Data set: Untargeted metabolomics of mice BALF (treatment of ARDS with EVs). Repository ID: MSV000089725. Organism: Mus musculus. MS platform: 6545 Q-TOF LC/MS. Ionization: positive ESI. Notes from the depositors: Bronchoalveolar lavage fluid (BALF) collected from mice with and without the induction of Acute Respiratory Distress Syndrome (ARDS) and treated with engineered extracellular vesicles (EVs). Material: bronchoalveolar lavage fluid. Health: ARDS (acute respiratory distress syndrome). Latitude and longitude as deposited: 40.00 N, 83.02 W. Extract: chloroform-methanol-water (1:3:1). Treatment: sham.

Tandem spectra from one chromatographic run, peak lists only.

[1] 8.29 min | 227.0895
m/z 194.9351 = 36, 194.8577 = 11, 177.0454 = 6, 177.0247 = 21, 162.9405 = 33, 151.9214 = 10, 148.9594 = 35, 142.9342 = 29, 139.0889 = 17, 135.8657 = 7, 131.9060 = 8, 121.0992 = 16, 107.0847 = 6, 95.0827 = 7, 84.9607 = 100, 72.0815 = 19, 55.9756 = 6, 55.9350 = 9

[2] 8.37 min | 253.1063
m/z 253.1060 = 67, 235.0928 = 31, 234.9047 = 35, 230.1157 = 37, 216.9410 = 100, 207.0966 = 75, 207.0670 = 31, 207.0299 = 25, 202.9554 = 38, 192.9774 = 41, 192.9379 = 30, 189.0429 = 41, 174.9539 = 43, 142.9832 = 34, 123.0797 = 61, 121.0657 = 27, 92.9762 = 25, 84.9603 = 58

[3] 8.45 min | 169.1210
m/z 169.1210 = 46, 138.9789 = 4, 137.0466 = 2, 137.0148 = 9, 136.9324 = 43, 133.0234 = 28, 123.0138 = 15, 122.9515 = 10, 119.0592 = 2, 119.0082 = 100, 118.9214 = 17, 108.9735 = 11, 104.9266 = 39, 96.9404 = 10, 90.9496 = 14, 82.0638 = 6, 79.0626 = 3

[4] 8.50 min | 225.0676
m/z 225.0674 = 100, 216.1219 = 1, 206.9538 = 1, 206.9140 = 1, 206.8900 = 6, 192.9761 = 6, 192.9404 = 8, 178.9921 = 2, 160.9398 = 1, 136.9095 = 2, 55.0183 = 4

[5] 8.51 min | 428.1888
m/z 428.1925 = 39, 392.0730 = 4, 384.2138 = 4, 378.9647 = 6, 365.0937 = 13, 364.9085 = 5, 357.9262 = 8, 323.0760 = 4, 308.1354 = 5, 298.9206 = 4, 291.0847 = 5, 277.1272 = 5, 250.1476 = 14, 248.1256 = 100, 210.1108 = 38, 203.0517 = 13, 201.0391 = 7, 98.0213 = 5

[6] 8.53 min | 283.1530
m/z 283.1513 = 100, 265.1404 = 4, 237.2190 = 4, 237.1480 = 5, 219.0331 = 5, 218.9316 = 5, 217.9397 = 5, 215.9386 = 5, 200.9077 = 8, 195.1353 = 16, 194.1176 = 6, 181.1191 = 5, 167.0726 = 7, 139.0703 = 12, 111.0062 = 5, 99.0803 = 4, 84.9604 = 7, 81.0334 = 7

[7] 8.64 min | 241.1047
m/z 241.1052 = 100, 220.9694 = 16, 195.1345 = 3, 195.1066 = 22, 195.0872 = 27, 191.9485 = 19, 180.9970 = 2, 180.9576 = 32, 169.0454 = 7, 166.9374 = 3, 162.9313 = 7

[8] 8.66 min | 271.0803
m/z 271.0769 = 100, 253.9240 = 9, 253.0600 = 11, 252.9345 = 11, 252.8988 = 7, 252.8333 = 14, 249.1051 = 3, 234.8531 = 9, 225.0733 = 22, 221.8234 = 3, 219.9436 = 9, 213.0763 = 8, 206.9271 = 8, 197.0829 = 10, 197.0408 = 8, 163.1055 = 16, 149.0248 = 5, 84.9560 = 5

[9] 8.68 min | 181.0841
m/z 162.9024 = 7, 144.9262 = 12, 134.9418 = 15, 122.9669 = 4, 121.0066 = 36, 118.9201 = 6, 116.9765 = 4, 109.0280 = 5, 107.0872 = 6, 100.9720 = 12, 93.0124 = 40, 88.9874 = 2, 84.9594 = 100

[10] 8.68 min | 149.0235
m/z 149.0219 = 18, 121.0076 = 3, 116.9861 = 100, 84.9600 = 37

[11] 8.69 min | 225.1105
m/z 225.1075 = 100, 205.9751 = 16, 192.9330 = 12, 189.0131 = 16, 178.9583 = 3, 178.9133 = 31, 162.9032 = 6, 161.0151 = 33, 159.9131 = 28, 150.9141 = 25, 104.1042 = 23, 99.0108 = 23, 62.9534 = 8

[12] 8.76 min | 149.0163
m/z 121.0084 = 3, 116.9866 = 100, 84.9600 = 40

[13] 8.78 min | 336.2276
m/z 336.2271 = 100, 325.9683 = 1, 320.9630 = 2, 319.8429 = 3, 318.8977 = 3, 311.8639 = 2, 304.9723 = 2, 304.9485 = 3, 304.8988 = 3, 303.8649 = 2, 302.9005 = 1, 291.1683 = 2, 290.1063 = 3, 288.7125 = 1, 271.9780 = 2, 222.1149 = 2, 178.0856 = 1, 155.0302 = 1

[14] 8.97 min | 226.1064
m/z 226.1058 = 60, 208.1158 = 28, 208.0959 = 75, 197.1991 = 19, 193.9920 = 16, 178.8970 = 63, 176.9165 = 48, 175.9331 = 46, 168.9649 = 40, 163.8801 = 86, 162.9355 = 34, 149.9196 = 17, 136.9308 = 33, 113.0199 = 100, 109.1043 = 47, 86.0268 = 70, 84.9632 = 66, 69.0332 = 35

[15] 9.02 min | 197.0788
m/z 197.0755 = 30, 179.0585 = 32, 178.9068 = 35, 166.9734 = 27, 164.9721 = 44, 161.1623 = 43, 152.9303 = 60, 152.8680 = 59, 150.9979 = 48, 147.9567 = 71, 147.0404 = 100, 146.9606 = 32, 146.9352 = 64, 132.9059 = 47, 117.0286 = 26, 103.0128 = 91, 86.9583 = 45, 68.9793 = 47

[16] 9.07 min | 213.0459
m/z 213.0428 = 33, 195.0345 = 100, 194.9094 = 16, 184.0569 = 17, 177.0191 = 14, 169.0117 = 9, 163.0143 = 20, 162.9086 = 14, 153.0228 = 30, 151.0427 = 14, 151.0045 = 17, 149.0198 = 9, 139.0085 = 26, 134.9410 = 10, 133.0303 = 23, 127.0702 = 11, 84.9592 = 49, 55.9324 = 13

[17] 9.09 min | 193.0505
m/z 193.0531 = 70, 176.1435 = 31, 162.9384 = 16, 160.9848 = 15, 149.0215 = 38, 145.0077 = 20, 132.9856 = 11, 131.0092 = 33, 130.9281 = 66, 128.9531 = 15, 117.9334 = 32, 103.0131 = 19, 100.9986 = 10, 98.9758 = 35, 87.0207 = 25, 84.9597 = 100, 56.9435 = 21

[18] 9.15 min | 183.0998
m/z 178.9191 = 20, 151.0755 = 15, 151.0214 = 14, 151.0046 = 26, 150.9408 = 34, 136.9314 = 100, 133.0244 = 50, 124.9602 = 18, 120.9925 = 25, 119.0078 = 22, 118.9190 = 42, 107.0479 = 17, 103.0139 = 44, 95.0847 = 29, 85.0632 = 41, 84.9600 = 44, 83.0854 = 20, 77.0065 = 37

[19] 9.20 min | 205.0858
m/z 187.0017 = 14, 172.9881 = 71, 161.9370 = 15, 160.9934 = 9, 160.9138 = 10, 154.9752 = 100, 138.9816 = 13, 134.9428 = 10, 130.8894 = 11, 128.9647 = 7, 124.9650 = 39, 121.0752 = 12, 118.9922 = 8, 115.0375 = 8, 96.9579 = 9, 86.9503 = 10, 84.9605 = 30, 58.0667 = 7

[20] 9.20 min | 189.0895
m/z 189.0908 = 52, 142.9654 = 52, 130.9616 = 20, 127.0036 = 44, 122.9629 = 27, 116.9008 = 15, 112.9860 = 29, 103.9386 = 6, 97.9452 = 16, 84.9915 = 10, 84.9596 = 100, 83.0043 = 72, 81.9596 = 43, 71.0516 = 37

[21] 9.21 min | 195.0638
m/z 177.0316 = 18, 176.8743 = 23, 151.0621 = 13, 148.9564 = 20, 147.0164 = 9, 144.9403 = 15, 133.0083 = 7, 130.9462 = 13, 117.0697 = 11, 109.0276 = 8, 98.9861 = 6, 84.9606 = 100, 80.9445 = 8

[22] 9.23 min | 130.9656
m/z 129.0720 = 2, 116.0638 = 2, 115.0521 = 3, 112.9900 = 3, 99.0075 = 5, 98.9834 = 6, 91.0531 = 19, 84.9597 = 100, 72.9851 = 2, 70.9410 = 4, 56.9647 = 5

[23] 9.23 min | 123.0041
m/z 110.9900 = 8, 105.0445 = 13, 104.9671 = 13, 104.9556 = 8, 97.9560 = 7, 95.0075 = 25, 92.9955 = 23, 90.9806 = 100, 90.9029 = 21, 80.9555 = 12, 76.9967 = 34, 75.0020 = 22, 70.9814 = 19, 64.9980 = 10, 62.9812 = 15, 62.9287 = 5, 58.9528 = 40, 56.9631 = 6

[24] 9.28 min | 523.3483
m/z 523.3483 = 100, 491.3214 = 32, 465.1805 = 2, 448.8328 = 2, 438.9123 = 2, 433.8752 = 2, 426.7004 = 2, 409.2069 = 2, 409.1620 = 1, 400.4357 = 1, 399.0991 = 1, 394.2228 = 1, 345.3049 = 1, 255.1152 = 3, 225.0400 = 1, 185.0915 = 2, 175.0950 = 2, 145.0135 = 1

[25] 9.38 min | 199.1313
m/z 199.1319 = 100, 181.0542 = 33, 180.9706 = 28, 166.9608 = 29, 150.9948 = 62, 150.9645 = 35, 146.9233 = 46, 136.9833 = 39, 133.0342 = 16, 119.0127 = 27, 105.0341 = 14, 100.1139 = 23, 90.9973 = 14, 88.9521 = 29, 87.0185 = 11, 84.9602 = 77, 80.9999 = 35, 55.0555 = 36

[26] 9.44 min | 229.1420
m/z 229.1413 = 100, 197.0483 = 12, 196.8534 = 11, 192.9945 = 9, 191.1531 = 11, 183.1590 = 9, 183.0679 = 14, 183.0507 = 11, 182.9986 = 10, 160.9035 = 16, 152.1107 = 12, 127.0059 = 11, 109.1023 = 18, 104.9593 = 11, 90.9826 = 11, 86.9506 = 12, 84.9593 = 18, 68.9817 = 10

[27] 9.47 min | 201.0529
m/z 152.9950 = 15, 150.9464 = 9, 136.9297 = 100, 131.0207 = 9, 106.9762 = 7, 105.0724 = 10, 84.9609 = 18, 70.0733 = 9

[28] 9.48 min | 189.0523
m/z 160.9310 = 21, 156.9675 = 23, 152.9946 = 8, 144.9254 = 45, 140.9992 = 29, 137.0473 = 40, 127.0005 = 23, 120.1278 = 10, 119.9488 = 17, 99.9785 = 47, 97.1053 = 3, 97.0485 = 78, 86.9535 = 28, 84.9603 = 100, 79.0564 = 4, 79.0109 = 82, 74.9314 = 38, 69.0701 = 36

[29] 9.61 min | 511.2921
m/z 511.2898 = 100, 491.2906 = 8, 476.3514 = 2, 476.3146 = 11, 475.3141 = 57, 475.1908 = 2, 465.3118 = 5, 457.3078 = 2, 453.3435 = 6, 447.8072 = 2, 432.4469 = 3, 429.1547 = 3, 393.1703 = 3, 386.3198 = 4, 358.1995 = 3, 317.1700 = 2, 246.1476 = 5, 163.0369 = 3

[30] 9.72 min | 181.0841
m/z 163.0147 = 14, 151.9802 = 3, 151.9656 = 9, 150.9644 = 8, 136.0733 = 16, 134.9404 = 4, 120.9519 = 7, 116.0201 = 3, 88.9541 = 23, 84.9595 = 100

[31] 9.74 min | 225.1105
m/z 225.1104 = 100, 207.1450 = 2, 207.0958 = 13, 197.0441 = 4, 193.8610 = 1, 193.0179 = 7, 192.9415 = 5, 174.9656 = 1, 167.1434 = 1, 167.1051 = 4, 160.9885 = 4, 137.1291 = 2, 121.0648 = 5

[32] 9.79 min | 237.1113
m/z 237.1085 = 31, 220.9982 = 17, 218.9393 = 100, 204.8893 = 18, 192.9412 = 97, 190.9414 = 16, 187.0261 = 28, 186.9705 = 38, 172.9527 = 22, 172.9409 = 34, 170.9349 = 20, 162.9271 = 42, 147.0113 = 18, 146.9583 = 38, 130.8863 = 31, 119.0842 = 34, 84.9604 = 39, 60.0489 = 33

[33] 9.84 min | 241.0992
m/z 231.8523 = 20, 226.9596 = 68, 223.1114 = 28, 223.0789 = 41, 223.0292 = 24, 222.9924 = 28, 222.9263 = 78, 209.9500 = 37, 209.0660 = 22, 209.0135 = 18, 208.9698 = 31, 208.9480 = 100, 208.9138 = 31, 205.0860 = 50, 195.0891 = 15, 190.9242 = 20, 174.9523 = 22, 153.0434 = 34

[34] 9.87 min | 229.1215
m/z 229.1230 = 100, 210.9585 = 24, 186.1431 = 1, 186.1103 = 27, 177.9766 = 1, 164.9421 = 19, 153.8988 = 5, 151.1101 = 18, 130.1043 = 2, 101.0588 = 4, 99.0078 = 13, 85.0490 = 6

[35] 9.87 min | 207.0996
m/z 188.9014 = 38, 171.0121 = 32, 163.9385 = 82, 161.0192 = 32, 156.9823 = 40, 151.0280 = 21, 147.1209 = 64, 145.0705 = 63, 142.9788 = 25, 142.9481 = 23, 124.9682 = 100, 107.0485 = 77, 107.0087 = 45, 105.0725 = 70, 84.9599 = 63, 70.9782 = 77, 56.9650 = 65, 55.0023 = 37

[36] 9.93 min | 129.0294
m/z 129.0262 = 5, 109.0271 = 10, 100.9335 = 3, 97.0039 = 100, 90.9284 = 3, 87.0988 = 6, 85.0248 = 6, 85.0149 = 5, 84.9606 = 14, 83.0863 = 3, 79.0143 = 10, 76.9982 = 8, 68.9809 = 11, 56.9659 = 9, 56.9417 = 39, 55.9340 = 2

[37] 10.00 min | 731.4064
m/z 731.4044 = 100, 699.3819 = 8, 657.8151 = 2, 606.2380 = 3, 551.2891 = 2, 530.5554 = 1, 526.7037 = 1, 310.2150 = 2, 249.1552 = 1, 217.1205 = 1, 184.1036 = 1, 183.0991 = 2, 160.1205 = 1, 129.1031 = 3, 120.0789 = 2, 119.0879 = 3, 105.0687 = 1, 96.9221 = 2

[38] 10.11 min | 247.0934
m/z 247.0926 = 100, 220.0614 = 38, 211.0041 = 27, 201.0796 = 99, 196.8903 = 20, 196.8569 = 29, 192.9953 = 61, 170.9304 = 60, 157.0523 = 73, 140.9162 = 69, 138.9705 = 42, 136.9307 = 30, 109.0132 = 21, 105.0630 = 31, 103.0568 = 29, 100.1104 = 42, 94.0644 = 24, 84.9609 = 28

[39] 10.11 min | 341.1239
m/z 341.1218 = 100, 309.1148 = 3, 281.1700 = 2, 269.2415 = 3, 259.9774 = 2, 225.0112 = 2, 223.0953 = 2, 213.0665 = 2, 210.1454 = 2, 195.0601 = 14, 190.9075 = 2, 189.0070 = 2, 181.0909 = 2, 173.0806 = 4, 169.0477 = 22, 153.0895 = 2, 127.0883 = 2, 71.0742 = 2

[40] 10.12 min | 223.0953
m/z 223.0944 = 100, 191.1045 = 57, 191.0076 = 23, 190.9674 = 25, 186.9662 = 24, 177.0309 = 17, 176.9875 = 18, 176.9523 = 18, 172.9546 = 26, 171.9095 = 51, 170.9411 = 68, 166.1190 = 36, 144.9576 = 19, 130.9772 = 19, 96.9228 = 13, 86.0951 = 48, 84.9599 = 57, 72.0798 = 21

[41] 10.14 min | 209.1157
m/z 209.1166 = 100, 198.9195 = 1, 193.9529 = 3, 192.0472 = 9, 192.0304 = 5, 191.0101 = 4, 185.9436 = 3, 183.9406 = 6, 178.0041 = 1, 177.9636 = 6, 177.0216 = 1, 176.9707 = 14, 162.9308 = 3, 149.0529 = 1, 149.0201 = 5, 146.9783 = 3, 144.9871 = 7, 103.0347 = 3

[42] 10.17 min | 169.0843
m/z 151.9139 = 50, 151.0195 = 22, 136.9304 = 89, 122.9524 = 54, 119.9583 = 30, 119.0097 = 33, 118.9194 = 60, 114.9479 = 20, 108.9746 = 30, 103.0374 = 11, 103.0155 = 88, 90.9509 = 19, 86.9795 = 11, 86.9527 = 66, 84.9602 = 100, 78.9454 = 41, 68.9840 = 26, 67.0551 = 74

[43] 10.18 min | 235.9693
m/z 233.0695 = 3, 218.0221 = 14, 217.9385 = 5, 206.0201 = 4, 204.8694 = 2, 199.9644 = 7, 190.0194 = 3, 189.9655 = 11, 185.9893 = 2, 185.9224 = 4, 174.0606 = 4, 173.9975 = 6, 171.9343 = 5, 170.9398 = 7, 137.9852 = 7, 123.0287 = 5, 84.9600 = 100, 67.0553 = 5

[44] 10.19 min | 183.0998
m/z 164.9456 = 51, 152.9254 = 18, 150.9144 = 43, 138.9325 = 10, 138.9109 = 68, 121.0016 = 52, 119.0580 = 7, 119.0177 = 70, 118.9653 = 100, 117.0307 = 23, 91.0738 = 7, 91.0530 = 61, 84.9591 = 28, 82.9803 = 53, 67.0675 = 3, 67.0545 = 25

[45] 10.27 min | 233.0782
m/z 233.0802 = 100, 218.8762 = 8, 215.0197 = 1, 214.9429 = 24, 213.1440 = 10, 169.1597 = 7, 169.0087 = 15, 168.9971 = 19, 155.0015 = 15, 141.0939 = 2, 141.0486 = 37, 136.9281 = 9, 118.9729 = 31, 84.9572 = 17

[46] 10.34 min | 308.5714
m/z 304.2213 = 12, 302.9005 = 100, 301.1073 = 24, 299.9683 = 8, 299.9206 = 33, 290.1491 = 8, 279.8683 = 8, 277.0890 = 32, 276.7234 = 37, 260.2160 = 15, 207.7976 = 14, 111.0396 = 12

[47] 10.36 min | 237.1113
m/z 218.9355 = 20, 204.9804 = 21, 204.8858 = 32, 201.0074 = 28, 199.9224 = 32, 192.9420 = 31, 186.9832 = 25, 186.9196 = 30, 181.8994 = 28, 175.1077 = 26, 170.9384 = 21, 160.8972 = 72, 144.9347 = 31, 142.9789 = 40, 129.0650 = 34, 129.0184 = 69, 128.9431 = 47, 84.9620 = 100

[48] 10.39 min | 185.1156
m/z 185.1156 = 100, 170.0403 = 53, 166.9937 = 50, 153.0268 = 38, 152.9809 = 79, 152.9079 = 34, 139.0094 = 25, 137.0341 = 63, 136.9840 = 67, 134.9676 = 51, 134.8931 = 27, 122.9688 = 47, 120.9520 = 71, 110.9589 = 28, 107.0896 = 79, 104.9593 = 30, 102.9428 = 29, 74.9306 = 34

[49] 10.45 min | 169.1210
m/z 169.1184 = 10, 150.9512 = 12, 145.9729 = 19, 140.1124 = 17, 138.9804 = 13, 136.9316 = 100, 133.0186 = 10, 120.9696 = 10, 119.0094 = 8, 118.9214 = 48, 108.9657 = 9, 107.0857 = 14, 96.9228 = 12, 92.9921 = 9, 90.9498 = 33, 88.9302 = 10, 80.9930 = 10, 67.0527 = 19

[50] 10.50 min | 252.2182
m/z 233.9259 = 12, 221.0233 = 10, 220.9945 = 64, 216.9426 = 100, 215.9358 = 56, 211.2014 = 13, 208.9487 = 82, 207.1636 = 40, 202.9285 = 18, 195.8778 = 58, 192.9622 = 39, 187.9487 = 31, 187.9357 = 38, 156.1411 = 21, 142.9810 = 49, 136.0570 = 49, 133.0818 = 28, 107.0088 = 11

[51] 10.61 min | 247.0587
m/z 218.9922 = 4, 197.0459 = 2, 196.9886 = 100, 189.0410 = 26, 182.9625 = 23, 176.9038 = 68, 170.9166 = 17, 167.0358 = 38, 164.9464 = 68, 157.0357 = 20, 140.9160 = 61, 131.0505 = 51, 84.9907 = 2, 84.9610 = 80

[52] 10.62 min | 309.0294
m/z 263.0461 = 9, 263.0197 = 9, 259.9547 = 4, 258.9507 = 4, 246.8933 = 5, 245.0485 = 5, 244.8837 = 5, 240.9217 = 5, 232.1350 = 7, 220.8831 = 5, 220.0047 = 4, 218.9978 = 100, 209.1096 = 4, 175.0095 = 13, 101.1143 = 5, 100.1113 = 8, 84.9595 = 17, 83.0849 = 6

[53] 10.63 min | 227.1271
m/z 209.9816 = 15, 209.1082 = 45, 209.0475 = 100, 208.9813 = 7, 208.9680 = 15, 195.0834 = 41, 194.9334 = 24, 191.0367 = 25, 181.9867 = 64, 177.0309 = 9, 164.0388 = 16, 162.9384 = 16, 160.9618 = 13, 160.9252 = 57, 148.9553 = 8, 132.9942 = 12, 84.9753 = 8, 84.9576 = 44

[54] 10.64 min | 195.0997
m/z 180.1331 = 15, 177.0336 = 17, 163.0402 = 9, 147.0191 = 15, 134.9615 = 25, 133.0523 = 21, 123.0671 = 14, 119.0051 = 7, 116.9876 = 17, 114.9669 = 16, 86.9536 = 8, 84.9941 = 2, 84.9591 = 100

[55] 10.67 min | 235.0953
m/z 226.1509 = 39, 208.9985 = 14, 208.9842 = 16, 202.9255 = 70, 198.9736 = 38, 198.9406 = 49, 189.0209 = 42, 184.9745 = 45, 182.9092 = 11, 172.9910 = 62, 170.9316 = 32, 142.9813 = 100, 138.9740 = 77, 121.0661 = 23, 119.0826 = 25, 101.9474 = 29, 97.0271 = 16, 96.0864 = 31

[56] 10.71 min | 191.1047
m/z 191.1070 = 28, 178.9732 = 32, 173.0994 = 37, 172.9302 = 37, 170.9330 = 35, 148.0759 = 46, 145.0144 = 37, 144.9556 = 27, 127.9609 = 40, 126.9691 = 51, 114.0744 = 33, 113.0088 = 77, 100.9917 = 49, 100.9566 = 26, 96.9344 = 40, 87.0197 = 68, 84.9606 = 100, 72.0072 = 71

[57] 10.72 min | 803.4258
m/z 803.4244 = 100, 796.4738 = 8, 771.4000 = 13, 718.8790 = 4, 624.5698 = 7, 559.6750 = 5, 466.2264 = 6, 335.1834 = 7, 315.1918 = 5, 286.1567 = 5, 280.1637 = 6, 265.1495 = 8, 221.1568 = 3, 135.0784 = 10, 117.0671 = 3, 95.0550 = 4, 80.9478 = 4, 79.0532 = 8

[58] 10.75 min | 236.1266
m/z 236.1280 = 100, 200.9259 = 22, 190.9454 = 8, 187.9363 = 33, 182.0987 = 18, 170.0227 = 4, 170.0052 = 10, 163.1117 = 9, 130.8906 = 19

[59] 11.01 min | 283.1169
m/z 283.1166 = 100, 265.1450 = 12, 251.1235 = 23, 232.9568 = 41, 220.9395 = 13, 218.9261 = 16, 218.8650 = 25, 208.8573 = 14, 201.1137 = 29, 198.9810 = 21, 169.8975 = 19, 164.9191 = 14, 163.0686 = 21, 141.1121 = 13, 121.0511 = 11, 111.0614 = 30, 83.0842 = 21, 71.0833 = 11

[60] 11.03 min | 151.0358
m/z 151.0319 = 7, 133.0270 = 10, 119.0072 = 5, 118.9655 = 14, 109.1014 = 7, 109.0663 = 9, 109.0482 = 9, 103.0143 = 100, 102.9670 = 5, 100.9533 = 7, 95.0176 = 6, 90.9779 = 4, 88.9976 = 15, 87.9578 = 7, 86.9618 = 34, 85.9617 = 7, 84.9589 = 5, 68.9825 = 9
